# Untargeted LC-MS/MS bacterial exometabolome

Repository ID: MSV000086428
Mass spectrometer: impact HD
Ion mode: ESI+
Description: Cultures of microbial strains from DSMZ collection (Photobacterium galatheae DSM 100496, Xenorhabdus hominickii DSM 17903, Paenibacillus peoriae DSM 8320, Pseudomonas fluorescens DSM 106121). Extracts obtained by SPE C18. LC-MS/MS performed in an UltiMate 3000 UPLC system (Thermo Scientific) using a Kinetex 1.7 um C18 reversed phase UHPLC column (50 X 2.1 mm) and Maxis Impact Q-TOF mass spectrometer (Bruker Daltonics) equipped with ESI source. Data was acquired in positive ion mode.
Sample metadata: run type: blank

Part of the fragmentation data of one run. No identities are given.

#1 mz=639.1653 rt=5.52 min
ProductMz: 621.1544; 622.1558; 333.0653; 334.0633; 228.9622; 639.1633; 623.1564; 637.1029; 221.0924; 337.0905; 624.1667; 338.0958
Rel. Int.: 100; 61; 40; 11; 10; 10; 8; 6; 5; 5; 4; 4

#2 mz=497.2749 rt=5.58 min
ProductMz: 497.2755; 441.2087; 128.9176; 186.9669; 495.2584; 207.0294
Rel. Int.: 100; 23; 9; 8; 6; 5

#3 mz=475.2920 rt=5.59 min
ProductMz: 251.0271; 307.0945; 363.1613; 364.1643; 308.1036; 252.0325; 473.3337; 419.2237; 231.0648; 269.0350; 192.9976
Rel. Int.: 100; 92; 82; 18; 11; 10; 10; 7; 5; 5; 4

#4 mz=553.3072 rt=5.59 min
ProductMz: 363.1605; 307.0948; 364.1653; 419.2286; 251.0277; 550.6255; 551.6322; 420.2341; 475.2986; 308.0962; 365.1687; 107.9260; 381.1709; 228.9644; 299.0451; 78.9738; 123.0049; 104.9483
Rel. Int.: 100; 40; 27; 26; 23; 17; 12; 9; 9; 9; 5; 5; 4; 3; 3; 3; 3; 3

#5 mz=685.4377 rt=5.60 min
ProductMz: 685.4409; 519.2623; 337.0928; 520.2612; 258.9708; 186.9682; 367.1583
Rel. Int.: 100; 31; 8; 7; 7; 7; 5

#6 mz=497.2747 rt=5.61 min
ProductMz: 497.2750; 441.2143; 442.2171; 104.9496; 365.1773; 186.9690; 253.0354; 137.0218
Rel. Int.: 100; 31; 10; 7; 7; 6; 5; 4

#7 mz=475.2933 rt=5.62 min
ProductMz: 307.0935; 251.0269; 363.1596; 364.1652; 308.0952; 252.0322; 473.3415; 419.2199; 123.0014; 128.9158; 147.0816; 420.2316; 365.1634
Rel. Int.: 100; 86; 67; 21; 16; 15; 14; 8; 5; 5; 4; 4; 3

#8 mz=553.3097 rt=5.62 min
ProductMz: 363.1608; 307.0949; 364.1656; 419.2286; 550.6249; 251.0274; 308.0973; 551.6290; 420.2301; 252.0292; 475.2915; 365.1629; 355.0594; 476.2947; 299.0450
Rel. Int.: 100; 47; 25; 19; 18; 17; 14; 12; 11; 6; 6; 3; 3; 2; 2

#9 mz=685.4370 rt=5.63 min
ProductMz: 685.4387; 519.2584; 520.2607; 563.4981; 497.2806; 521.2654; 678.8658
Rel. Int.: 100; 42; 16; 6; 5; 4; 4

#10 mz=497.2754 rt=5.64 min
ProductMz: 497.2745; 441.2091; 442.2158; 357.1365; 364.1602
Rel. Int.: 100; 22; 7; 2; 2

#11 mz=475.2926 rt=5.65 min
ProductMz: 307.0941; 363.1613; 251.0257; 364.1646; 308.0991; 252.0309; 473.3398; 419.2212; 309.0986; 420.2299; 475.2987; 128.9181; 147.0811; 269.0483; 417.2879
Rel. Int.: 100; 97; 91; 27; 21; 10; 9; 6; 5; 4; 4; 4; 3; 3; 2

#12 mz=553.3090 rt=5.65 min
ProductMz: 363.1608; 307.0933; 419.2267; 364.1653; 251.0264; 550.6260; 308.0959; 420.2326; 551.6349; 475.2927; 476.2942; 78.9704; 355.0569; 381.1708; 365.1673; 304.9572; 252.0258; 284.9963
Rel. Int.: 100; 53; 31; 27; 24; 12; 9; 9; 8; 5; 4; 3; 3; 3; 2; 2; 2; 1

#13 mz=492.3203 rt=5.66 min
ProductMz: 363.1599; 307.0948; 251.0254; 308.0982; 419.2285; 364.1633; 365.1636; 252.0277; 420.2264; 128.9146; 441.2079; 475.2885
Rel. Int.: 100; 85; 30; 21; 18; 16; 9; 7; 7; 5; 4; 4

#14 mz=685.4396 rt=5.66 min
ProductMz: 685.4376; 519.2578; 520.2626; 497.2704; 521.2512; 197.0542; 107.9245; 309.1535
Rel. Int.: 100; 54; 15; 5; 5; 4; 3; 3

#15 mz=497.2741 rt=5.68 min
ProductMz: 497.2755; 441.2085; 442.2158; 385.1429; 253.0347; 186.9670; 309.1066; 443.2150; 156.9173
Rel. Int.: 100; 27; 7; 4; 3; 2; 2; 2; 2

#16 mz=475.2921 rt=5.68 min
ProductMz: 307.0943; 251.0264; 363.1606; 364.1645; 308.0986; 252.0309; 419.2286; 365.1674; 269.0386; 309.1027; 381.1724; 473.3265; 420.2326; 186.9698; 325.1006; 253.0331
Rel. Int.: 100; 97; 89; 22; 21; 12; 11; 4; 3; 3; 2; 2; 2; 2; 2; 1

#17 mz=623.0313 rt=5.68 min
ProductMz: 623.0331; 540.0037; 558.0167; 477.9825; 475.9895; 455.9821; 393.9617; 541.0067; 415.9634; 413.9657; 351.9481; 287.9268; 331.9376; 478.9788; 457.9702; 373.9511; 333.9335; 353.9473
Rel. Int.: 100; 69; 24; 22; 15; 14; 13; 10; 8; 7; 7; 5; 5; 4; 3; 3; 3; 3

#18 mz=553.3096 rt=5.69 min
ProductMz: 363.1607; 307.0946; 419.2262; 364.1643; 251.0257; 550.6249; 551.6307; 420.2294; 308.0966; 475.2906; 365.1704; 252.0257; 381.1703; 78.9730; 325.1060; 476.2940; 147.0842; 309.1018
Rel. Int.: 100; 65; 31; 26; 23; 11; 8; 8; 7; 7; 4; 3; 2; 2; 2; 2; 2; 1

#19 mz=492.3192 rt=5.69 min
ProductMz: 363.1592; 307.0954; 419.2263; 251.0249; 308.0988; 364.1639; 420.2353; 475.3014; 441.2087; 128.9153; 252.0304; 223.0716; 489.3548; 421.2325; 309.1055; 365.1719; 325.1097; 192.9981
Rel. Int.: 100; 59; 27; 25; 18; 15; 5; 4; 4; 3; 3; 3; 3; 2; 2; 2; 2; 2

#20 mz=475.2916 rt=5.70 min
ProductMz: 251.0262; 307.0941; 363.1611; 364.1630; 308.0991; 252.0311; 419.2282; 325.1069; 269.0357; 147.0825; 365.1697; 473.3380; 174.9890; 309.1003; 381.1765; 421.2290; 104.9472; 326.1129
Rel. Int.: 100; 100; 83; 19; 18; 13; 5; 3; 3; 3; 3; 2; 2; 2; 2; 1; 1; 1

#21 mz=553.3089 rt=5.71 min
ProductMz: 363.1606; 307.0942; 419.2276; 364.1633; 251.0272; 550.6268; 420.2303; 551.6307; 475.2949; 308.0969; 365.1681; 381.1703; 476.2950; 421.2316; 325.1058; 252.0259; 147.0860; 78.9734
Rel. Int.: 100; 59; 23; 19; 18; 14; 9; 7; 6; 5; 3; 2; 1; 1; 1; 1; 1; 1

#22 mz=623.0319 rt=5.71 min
ProductMz: 623.0328; 540.0042; 477.9827; 558.0143; 475.9880; 393.9590; 415.9648; 541.0070; 331.9403; 455.9840; 457.9710; 289.9250; 413.9679; 395.9530; 291.9200
Rel. Int.: 100; 81; 26; 23; 13; 12; 11; 10; 7; 7; 6; 6; 5; 4; 4

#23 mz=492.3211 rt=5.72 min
ProductMz: 363.1595; 307.0954; 251.0267; 419.2273; 364.1636; 420.2292; 308.1012; 252.0350; 170.9812; 326.1127; 128.9283; 381.1848; 413.2174
Rel. Int.: 100; 53; 30; 21; 19; 8; 6; 6; 3; 3; 3; 3; 3

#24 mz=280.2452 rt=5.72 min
ProductMz: 133.0653; 95.0404; 194.9724; 191.0566; 105.0288; 218.0838; 135.0809; 93.0214; 117.0309; 192.0637; 233.1053; 147.0817; 159.0847; 151.0812
Rel. Int.: 100; 87; 84; 77; 76; 62; 61; 59; 57; 48; 46; 40; 40; 40

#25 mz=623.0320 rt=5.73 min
ProductMz: 623.0311; 540.0027; 558.0154; 477.9826; 475.9891; 455.9799; 393.9629; 413.9672; 415.9643; 541.0071; 351.9476; 331.9386; 457.9784; 478.9872; 290.9123; 289.9276; 373.9538; 291.9206
Rel. Int.: 100; 97; 35; 35; 24; 17; 16; 12; 12; 10; 9; 7; 7; 5; 5; 5; 4; 4

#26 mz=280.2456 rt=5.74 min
ProductMz: 116.9437; 117.0307; 129.0315; 105.0281; 233.1081; 152.9735; 91.0092; 218.0814; 95.0335
Rel. Int.: 100; 82; 67; 65; 56; 49; 38; 35; 33

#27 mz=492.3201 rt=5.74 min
ProductMz: 363.1611; 307.0953; 251.0246; 419.2278; 364.1638; 420.2305; 441.2126; 308.1053; 104.9483; 233.0608; 252.0331; 363.1172
Rel. Int.: 100; 91; 42; 30; 16; 11; 8; 8; 7; 6; 5; 5

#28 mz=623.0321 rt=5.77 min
ProductMz: 623.0302; 540.0037; 477.9843; 558.0151; 393.9574; 475.9876; 455.9789; 413.9692; 415.9614; 541.0088; 331.9432; 351.9482; 291.9200; 329.9450; 559.0137; 289.9249; 287.9289; 292.9044
Rel. Int.: 100; 86; 33; 31; 21; 19; 18; 14; 11; 11; 8; 7; 6; 6; 5; 5; 5; 5

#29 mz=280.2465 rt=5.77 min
ProductMz: 95.0418; 218.0824; 81.0206; 191.0713; 116.9444
Rel. Int.: 100; 61; 51; 49; 43

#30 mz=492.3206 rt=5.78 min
ProductMz: 363.1604; 307.0945; 251.0273; 419.2307; 364.1657; 308.0968; 252.0344; 184.8620; 104.9512; 123.0040; 325.1164; 238.1235
Rel. Int.: 100; 71; 27; 15; 12; 10; 9; 8; 7; 5; 5; 5

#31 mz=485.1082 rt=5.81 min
ProductMz: 485.1087; 237.0876; 225.0332; 301.0382; 173.0496; 228.0172; 299.0448; 224.0416; 104.9455
Rel. Int.: 100; 8; 8; 7; 7; 7; 7; 6; 6

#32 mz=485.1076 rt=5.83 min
ProductMz: 485.1074; 225.0354; 227.0188; 301.0425; 299.0508; 302.0428; 173.0470; 300.0441; 223.0426; 357.0583
Rel. Int.: 100; 7; 7; 6; 5; 3; 3; 3; 3; 3

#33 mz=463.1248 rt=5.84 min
ProductMz: 299.0461; 225.0189; 223.0403; 300.0465; 301.0446; 283.0137; 226.0191; 284.9904; 224.0428; 167.0244; 297.0646; 355.0552; 227.0223; 281.0323; 149.0097; 207.0087; 266.9797; 356.0591
Rel. Int.: 100; 78; 62; 24; 19; 15; 13; 12; 12; 10; 8; 8; 7; 7; 5; 4; 4; 4

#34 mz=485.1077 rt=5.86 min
ProductMz: 485.1076; 225.0211; 223.0391; 181.0525; 300.0489; 151.0041; 226.0233; 295.1442
Rel. Int.: 100; 9; 8; 6; 6; 6; 6; 5

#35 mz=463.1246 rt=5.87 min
ProductMz: 299.0450; 225.0184; 223.0404; 300.0460; 226.0199; 301.0453; 284.9929; 227.0168; 224.0406; 167.0218; 297.0660; 355.0579; 461.2837; 281.0314; 91.0128; 72.9975; 168.0226; 359.0196
Rel. Int.: 100; 49; 43; 34; 12; 12; 11; 11; 10; 9; 8; 8; 7; 6; 5; 4; 4; 4

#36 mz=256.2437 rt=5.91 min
ProductMz: 256.2442; 98.9314; 116.9442; 134.9593; 102.0477; 152.9758; 104.9508; 116.0640; 155.9507; 172.1415; 100.0279; 212.9852
Rel. Int.: 100; 18; 13; 11; 10; 9; 8; 6; 6; 6; 5; 5

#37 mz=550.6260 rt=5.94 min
ProductMz: 550.6294; 363.1611; 307.0907; 419.2241; 364.1629; 251.0280; 547.4864; 125.0592; 252.0299
Rel. Int.: 100; 43; 31; 13; 7; 7; 4; 4; 4

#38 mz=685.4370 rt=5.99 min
ProductMz: 685.4380; 519.2533; 665.4433; 228.9596; 268.9813; 520.2589; 683.4254
Rel. Int.: 100; 3; 2; 1; 1; 1; 1

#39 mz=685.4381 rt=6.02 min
ProductMz: 685.4390; 520.2777; 519.2549; 128.9172; 247.0834; 233.0598
Rel. Int.: 100; 2; 1; 1; 1; 1

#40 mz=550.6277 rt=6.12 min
ProductMz: 550.6285; 363.1624; 307.0930; 184.8596; 147.0832; 186.9696; 222.9416; 104.9510
Rel. Int.: 100; 23; 6; 5; 3; 2; 2; 2

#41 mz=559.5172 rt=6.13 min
ProductMz: 559.5168; 228.9609; 184.8625; 207.0758
Rel. Int.: 100; 11; 7; 4

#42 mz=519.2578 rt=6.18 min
ProductMz: 519.2581; 104.9499; 299.0469; 300.0460; 517.4753; 517.3871; 123.0803
Rel. Int.: 100; 6; 6; 5; 4; 4; 3

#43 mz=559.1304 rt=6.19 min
ProductMz: 559.1298; 301.0478; 225.0331; 358.0583; 357.0568; 223.0391; 228.9614; 184.8613; 356.0561; 300.0413; 286.9914; 227.0098; 557.4148; 284.9924; 226.0175; 359.0555; 233.0892; 355.0516
Rel. Int.: 100; 9; 8; 7; 7; 7; 5; 5; 4; 4; 3; 3; 3; 3; 3; 3; 2; 2

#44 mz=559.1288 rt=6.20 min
ProductMz: 559.1281; 301.0437; 223.0402; 225.0361; 224.0395; 299.0450; 357.0591; 284.9919; 227.0144; 358.0536; 286.9902; 356.0558; 361.0182; 300.0490; 184.8602; 359.0575; 285.9958; 91.0103
Rel. Int.: 100; 10; 9; 9; 8; 7; 6; 5; 5; 5; 4; 4; 4; 4; 4; 3; 3; 2

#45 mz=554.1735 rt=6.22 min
ProductMz: 355.0582; 223.0396; 299.0457; 225.0195; 284.9922; 356.0589; 300.0468; 357.0555; 371.0894; 224.0410; 301.0435; 359.0181; 551.6304; 285.9937; 297.0669; 303.0026; 167.0247; 226.0208
Rel. Int.: 100; 89; 87; 58; 48; 38; 24; 17; 17; 16; 15; 13; 11; 10; 10; 10; 10; 9

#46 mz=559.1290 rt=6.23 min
ProductMz: 559.1298; 357.0573; 225.0359; 301.0434; 223.0395; 299.0472; 284.9927; 300.0471; 227.0180; 286.9877; 358.0562; 356.0571; 224.0423; 226.0197; 373.0940; 355.0581; 302.0428; 287.9880
Rel. Int.: 100; 15; 14; 13; 11; 11; 9; 8; 8; 7; 7; 5; 5; 4; 4; 4; 4; 3

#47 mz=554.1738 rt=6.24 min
ProductMz: 223.0401; 299.0454; 355.0576; 225.0201; 284.9919; 356.0587; 300.0457; 357.0556; 224.0394; 371.0910; 226.0213; 303.0039; 285.9952; 301.0449; 359.0189; 281.0331; 551.6320; 91.0117
Rel. Int.: 100; 88; 85; 52; 50; 34; 23; 21; 15; 15; 12; 11; 11; 9; 9; 8; 7; 7

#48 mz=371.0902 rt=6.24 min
ProductMz: 284.9926; 299.0455; 91.0114; 167.0249; 303.0077; 368.4149; 266.9787; 72.9962; 300.0479; 285.9915; 283.2459; 149.0108; 283.0111; 268.9577; 286.9907; 169.0053; 281.0290; 356.0603
Rel. Int.: 100; 43; 23; 22; 21; 19; 16; 15; 15; 13; 12; 12; 10; 10; 9; 9; 8; 8

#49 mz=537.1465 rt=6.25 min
ProductMz: 282.2610; 355.0587; 284.9913; 223.0403; 299.0440; 283.2644; 225.0199; 356.0582; 300.0460; 299.2901; 285.9941; 303.0052; 281.2748; 363.1563; 301.0450; 224.0408; 497.2728; 286.9928
Rel. Int.: 100; 96; 58; 54; 46; 38; 35; 30; 30; 20; 19; 17; 15; 13; 12; 12; 11; 10

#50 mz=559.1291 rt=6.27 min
ProductMz: 559.1291; 357.0566; 299.0446; 223.0419; 225.0347; 301.0427; 227.0156; 358.0556; 301.1962; 284.9915; 300.0451; 355.0596; 286.9897; 224.0396; 285.9907; 356.0550; 287.9911; 72.9969
Rel. Int.: 100; 11; 10; 10; 10; 8; 7; 7; 5; 5; 5; 4; 4; 4; 4; 3; 3; 3

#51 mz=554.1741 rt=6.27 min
ProductMz: 355.0576; 223.0392; 299.0455; 225.0201; 284.9915; 356.0622; 300.0454; 224.0403; 357.0579; 371.0896; 551.6315; 363.1581; 226.0197; 285.9936; 303.0059; 286.9904; 373.0695; 91.0114
Rel. Int.: 100; 95; 91; 64; 63; 38; 30; 27; 20; 18; 15; 13; 12; 12; 11; 11; 11; 9

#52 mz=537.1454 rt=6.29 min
ProductMz: 282.2611; 355.0571; 299.0452; 284.9903; 283.2667; 299.2914; 223.0382; 281.2770; 225.0182; 497.2762; 356.0553; 91.0125; 285.9922; 286.9861; 307.0926; 184.8596; 227.0137; 364.1597
Rel. Int.: 100; 35; 33; 32; 32; 32; 25; 16; 16; 12; 11; 11; 9; 8; 7; 6; 6; 6

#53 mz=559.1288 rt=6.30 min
ProductMz: 559.1285; 223.0389; 301.0443; 300.0489; 357.0584; 227.0169; 299.0434; 225.0326; 286.9920; 358.0599; 356.0609; 184.8615; 226.0229; 285.9896; 284.9925; 302.0428; 557.4296; 355.0543
Rel. Int.: 100; 9; 8; 8; 7; 7; 6; 6; 4; 4; 3; 3; 3; 3; 3; 3; 3; 3

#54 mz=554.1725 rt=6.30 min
ProductMz: 355.0585; 223.0384; 299.0466; 284.9921; 225.0187; 551.6311; 356.0584; 363.1600; 224.0399; 301.0427; 357.0581; 552.6357; 364.1656; 359.0160; 300.0468; 307.0948; 72.9962; 303.0061
Rel. Int.: 100; 89; 82; 70; 68; 49; 46; 33; 20; 20; 17; 15; 14; 13; 13; 13; 13; 12

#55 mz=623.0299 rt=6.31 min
ProductMz: 623.0300; 540.0029; 477.9836; 558.0159; 475.9862; 393.9628; 455.9814; 413.9655; 415.9633; 541.0026; 351.9459; 457.9803; 204.9490; 331.9398; 394.9636; 559.0154; 184.8592
Rel. Int.: 100; 80; 31; 22; 14; 14; 14; 13; 11; 8; 8; 5; 4; 4; 4; 4; 4

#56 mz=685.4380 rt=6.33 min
ProductMz: 685.4384
Rel. Int.: 100

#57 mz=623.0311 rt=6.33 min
ProductMz: 540.0037; 623.0334; 558.0122; 477.9852; 475.9879; 393.9595; 413.9674; 455.9781; 541.0014; 415.9649; 478.9789; 291.9236; 353.9445; 351.9488; 331.9395; 184.8634; 411.9675; 395.9561
Rel. Int.: 100; 100; 35; 33; 20; 17; 16; 14; 13; 12; 7; 5; 5; 5; 5; 4; 4; 4

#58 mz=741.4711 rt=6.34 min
ProductMz: 551.3278; 607.3894; 663.4589; 495.2622; 608.3918; 552.3286; 664.4590; 496.2640; 685.4423; 609.4047; 439.1978; 553.3286; 665.4645; 519.2658; 184.8607; 300.0453; 440.1938; 268.9819
Rel. Int.: 100; 81; 63; 55; 35; 32; 30; 18; 10; 8; 8; 7; 7; 5; 3; 3; 3; 3

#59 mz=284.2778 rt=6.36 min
ProductMz: 284.2769; 116.0641; 74.0123; 282.2629; 144.1031; 200.1772
Rel. Int.: 100; 7; 4; 4; 4; 3

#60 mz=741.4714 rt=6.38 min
ProductMz: 551.3264; 607.3883; 495.2612; 663.4565; 552.3313; 608.3945; 664.4584; 496.2658; 685.4371; 665.4628; 381.2873; 609.3943; 686.4426; 184.8578; 553.3279; 439.1906; 228.9616; 95.0406
Rel. Int.: 100; 85; 65; 64; 46; 41; 31; 15; 12; 9; 8; 7; 7; 7; 6; 6; 5; 4

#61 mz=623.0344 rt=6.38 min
ProductMz: 623.0310; 540.0053; 558.0149; 477.9860; 393.9596; 475.9895; 541.0086; 331.9402; 415.9623; 455.9850; 184.8586; 353.9451; 413.9759; 457.9671; 351.9514; 287.9328; 291.9204; 456.9774
Rel. Int.: 100; 86; 39; 36; 20; 16; 13; 10; 9; 9; 8; 6; 6; 5; 5; 5; 4; 4

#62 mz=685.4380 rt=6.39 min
ProductMz: 685.4380; 184.8625
Rel. Int.: 100; 1

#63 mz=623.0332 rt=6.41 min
ProductMz: 623.0297; 540.0049; 477.9869; 558.0116; 393.9646; 455.9787; 475.9911; 541.0063; 415.9589; 351.9464; 291.9215; 184.8592; 331.9390; 413.9627; 457.9773; 373.9521; 478.9908; 476.9904
Rel. Int.: 100; 89; 32; 26; 18; 13; 13; 8; 6; 5; 5; 5; 5; 5; 5; 5; 5; 4

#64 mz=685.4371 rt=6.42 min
ProductMz: 685.4374; 609.3953
Rel. Int.: 100; 1

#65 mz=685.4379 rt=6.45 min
ProductMz: 685.4379
Rel. Int.: 100

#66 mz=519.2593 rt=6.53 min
ProductMz: 519.2576; 517.4155; 377.2209; 287.0788
Rel. Int.: 100; 3; 3; 2

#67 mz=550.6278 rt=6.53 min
ProductMz: 550.6276; 363.1614; 184.8600; 307.0974; 298.3281; 209.9181; 419.2316; 297.1262; 107.9257; 197.0524
Rel. Int.: 100; 11; 6; 4; 3; 3; 3; 2; 2; 2

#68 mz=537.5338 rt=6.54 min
ProductMz: 282.2611; 281.2790; 299.2899; 497.2699; 283.2655; 537.5325; 293.1226; 300.2974; 184.8620; 281.8949; 209.0552; 322.8990; 205.0551; 222.9416; 364.1602; 252.8516; 284.2710; 320.2434
Rel. Int.: 100; 21; 14; 14; 13; 10; 7; 7; 5; 5; 4; 4; 3; 3; 3; 3; 3; 3

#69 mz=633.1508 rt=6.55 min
ProductMz: 633.1510; 357.0580; 355.0585; 223.0405; 301.0433; 358.0548; 286.9901; 356.0591; 284.9934; 225.0369; 361.0153; 224.0409; 299.0475; 300.0473; 359.0550; 285.9921; 167.0235; 227.0161
Rel. Int.: 100; 13; 7; 7; 6; 6; 6; 6; 5; 4; 4; 4; 4; 3; 3; 3; 3; 2

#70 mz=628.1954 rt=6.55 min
ProductMz: 355.0579; 223.0399; 299.0458; 284.9919; 356.0594; 359.0168; 225.0201; 371.0908; 357.0559; 167.0252; 373.0758; 224.0415; 300.0454; 429.0806; 372.0924; 285.9921; 297.0683; 72.9961
Rel. Int.: 100; 64; 62; 34; 32; 31; 25; 23; 20; 13; 12; 11; 11; 10; 9; 8; 7; 7

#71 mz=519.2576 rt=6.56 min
ProductMz: 519.2604; 184.8592; 517.3624; 104.9499
Rel. Int.: 100; 5; 3; 3

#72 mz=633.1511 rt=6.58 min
ProductMz: 633.1505; 357.0561; 223.0396; 299.0454; 355.0576; 301.0430; 356.0583; 286.9900; 300.0483; 225.0354; 284.9911; 361.0153; 358.0575; 224.0404; 285.9931; 359.0177; 373.0869; 167.0259
Rel. Int.: 100; 14; 9; 8; 7; 7; 6; 5; 5; 5; 5; 5; 4; 4; 3; 3; 3; 3

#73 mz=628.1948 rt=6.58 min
ProductMz: 355.0583; 299.0456; 223.0403; 284.9919; 356.0585; 359.0171; 225.0201; 371.0908; 357.0563; 300.0459; 224.0418; 167.0242; 301.0426; 360.0178; 373.0775; 297.0653; 285.9938; 303.0038
Rel. Int.: 100; 61; 52; 35; 34; 30; 26; 25; 20; 15; 11; 10; 10; 10; 10; 9; 9; 9

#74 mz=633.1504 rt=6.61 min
ProductMz: 633.1512; 357.0565; 223.0397; 301.0446; 299.0469; 355.0580; 356.0573; 225.0326; 286.9903; 358.0551; 300.0471; 224.0401; 284.9918; 361.0149; 167.0245; 285.9930; 373.0901; 371.0895
Rel. Int.: 100; 17; 10; 10; 9; 8; 7; 6; 6; 4; 4; 4; 4; 4; 4; 3; 3; 2
